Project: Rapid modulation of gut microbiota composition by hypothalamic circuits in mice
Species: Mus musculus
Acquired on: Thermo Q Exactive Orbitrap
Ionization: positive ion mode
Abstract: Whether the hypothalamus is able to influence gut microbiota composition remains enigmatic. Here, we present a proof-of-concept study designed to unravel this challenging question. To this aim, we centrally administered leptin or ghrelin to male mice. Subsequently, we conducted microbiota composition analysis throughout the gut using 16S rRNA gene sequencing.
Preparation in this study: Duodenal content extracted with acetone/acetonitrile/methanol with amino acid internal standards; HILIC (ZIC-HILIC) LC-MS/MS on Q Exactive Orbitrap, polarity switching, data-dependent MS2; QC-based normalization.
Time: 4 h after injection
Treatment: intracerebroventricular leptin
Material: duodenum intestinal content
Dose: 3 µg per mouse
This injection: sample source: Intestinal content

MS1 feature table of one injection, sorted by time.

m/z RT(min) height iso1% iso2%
190.0896 11.08 1.5e5 - -
180.1018 11.08 9.7e4 - -
147.0845 11.08 9.5e4 - -
131.0493 11.08 9.4e4 - -
314.1706 11.13 1.2e6 - -
333.1764 11.13 1.0e6 - -
342.1656 11.13 7.4e5 - -
90.0499 11.13 6.0e5 - -
117.0658 11.13 5.9e5 - -
388.2187 11.13 4.7e5 - -
161.0919 11.13 4.6e5 - -
219.1337 11.13 3.9e5 - -
758.5689 11.13 3.8e5 - -
270.1445 11.13 3.3e5 - -
276.1552 11.13 2.6e5 - -
786.5990 11.13 2.2e5 - -
688.1549 11.13 1.7e5 - -
103.0542 11.13 1.7e5 - -
782.5671 11.13 1.1e5 - -
93.0587 11.18 3.3e5 - -
416.2130 11.18 2.9e5 - -
90.0316 11.24 1.5e6 - -
90.0599 11.24 9.5e5 - -
60.0811 11.24 3.4e5 - -
145.0969 11.24 2.2e5 - -
141.1022 11.24 2.1e5 - -
128.1069 11.24 1.6e5 - -
204.1229 11.24 1.3e5 - -
100.1121 11.24 1.1e5 - -
264.1428 11.29 1.7e6 - -
247.0574 11.29 1.7e6 - -
90.0774 11.29 1.4e6 - -
87.0785 11.29 1.1e6 - -
127.0865 11.29 2.1e5 - -
128.0818 11.29 2.0e5 - -
106.0521 11.29 1.7e5 - -
374.2028 11.29 1.7e5 - -
117.0765 11.29 1.5e5 - -
348.1760 11.29 1.5e5 - -
471.2561 11.29 1.2e5 - -
132.0376 11.34 1.6e6 - -
111.0916 11.34 7.0e5 - -
175.1073 11.34 4.5e5 - -
182.0303 11.34 2.3e5 - -
112.0505 11.34 2.0e5 - -
440.3366 11.34 1.9e5 - -
245.1353 11.34 1.9e5 - -
317.1816 11.34 1.1e5 - -
407.2285 11.39 8.9e5 - -
205.1182 11.39 7.0e5 - -
363.1871 11.39 3.8e5 - -
160.0967 11.39 2.9e5 - -
148.0425 11.39 2.7e5 - -
88.1121 11.39 2.7e5 - -
201.1232 11.39 1.2e5 - -
92.1102 11.39 1.1e5 - -
188.1280 11.45 4.5e5 - -
182.9850 11.45 4.0e5 - -
121.0841 11.45 3.9e5 - -
121.0648 11.45 3.3e5 - -
341.1817 11.45 2.6e5 - -
88.0393 11.45 2.5e5 - -
153.9908 11.45 1.7e5 - -
141.0657 11.45 1.2e5 - -
408.3105 11.45 1.1e5 - -
122.0713 11.50 8.2e5 - -
115.0633 11.50 3.4e5 - -
129.1047 11.50 1.8e5 - -
183.0844 11.50 7.9e4 - -
165.0545 11.50 6.6e4 - -
123.0992 11.50 5.7e4 - -
127.1229 11.50 5.2e4 - -
65.0129 11.55 6.7e5 - -
144.0477 11.55 3.1e5 - -
156.9637 11.55 2.3e5 - -
90.9729 11.55 1.9e5 - -
105.0362 11.55 1.5e5 - -
122.0586 11.55 8.4e4 - -
83.0515 11.55 4.7e4 - -
240.9669 11.61 1.6e6 - -
442.0242 11.61 1.5e6 - -
510.0116 11.61 1.1e6 - -
134.0188 11.61 1.0e6 - -
104.9924 11.61 9.1e5 - -
226.9396 11.61 4.9e5 - -
202.0062 11.61 2.6e5 - -
269.9933 11.61 2.4e5 - -
91.0001 11.61 2.3e5 - -
716.8778 11.61 1.8e5 - -
132.0086 11.61 1.3e5 - -
227.0441 11.61 1.0e5 - -
244.0531 11.61 7.4e4 - -
284.9099 11.61 6.9e4 - -
702.8634 11.66 1.8e6 14 -
770.8511 11.66 1.4e6 10 -
308.9543 11.66 1.3e6 - -
106.0394 11.66 1.1e6 - -
376.9416 11.66 1.0e6 8 -
105.0460 11.66 9.0e5 - -
444.9293 11.66 9.0e5 - -
